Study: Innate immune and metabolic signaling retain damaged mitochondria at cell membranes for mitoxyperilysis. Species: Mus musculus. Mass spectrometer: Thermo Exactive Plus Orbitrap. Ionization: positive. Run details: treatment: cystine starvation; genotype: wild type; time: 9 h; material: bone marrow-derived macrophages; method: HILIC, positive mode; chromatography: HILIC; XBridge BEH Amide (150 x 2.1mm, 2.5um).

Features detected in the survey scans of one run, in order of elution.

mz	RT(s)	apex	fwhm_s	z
262.1053	901	1.2e6	14	-
112.1119	901	1.1e6	16	-
264.1008	901	4.2e5	14	1
215.2226	901	3.5e5	18	-
202.0846	901	2.8e5	11	-
123.9713	901	2.2e5	18	-
726.4783	903	1.7e6	18	-
720.4869	903	1.4e6	18	-
243.0728	903	1.1e6	18	-
660.5322	903	7.7e5	18	-
225.2045	903	7.4e5	11	-
213.1094	903	5.9e5	130	-
672.5146	903	4.5e5	18	-
245.0697	903	3.7e5	18	-
84.0806	903	2.5e5	14	-
724.4812	906	2.8e6	18	-
722.4841	906	2.6e6	18	-
168.1469	906	5.0e5	16	-
730.4725	906	3.8e5	16	-
289.1150	906	3.4e5	11	-
80.9544	906	2.4e5	16	-
436.6866	908	2.7e6	20	-
670.5175	908	1.4e6	18	-
202.8559	908	1.1e6	20	-
121.9742	908	4.9e5	18	-
718.4898	908	3.7e5	16	-
260.8141	910	2.5e6	20	-
187.1188	910	2.0e6	189	-
744.5317	910	1.4e6	16	-
802.4896	910	1.1e6	18	-
142.9004	910	1.1e6	11	-
460.7312	910	1.1e6	9	-
267.0708	910	6.0e5	13	-
742.5350	910	3.4e5	16	-
311.0969	910	2.4e5	11	-
652.6592	912	3.4e6	7	-
712.6142	912	3.3e6	7	-
598.6956	912	2.5e6	7	-
592.7043	912	2.4e6	7	-
540.7376	912	2.1e6	7	-
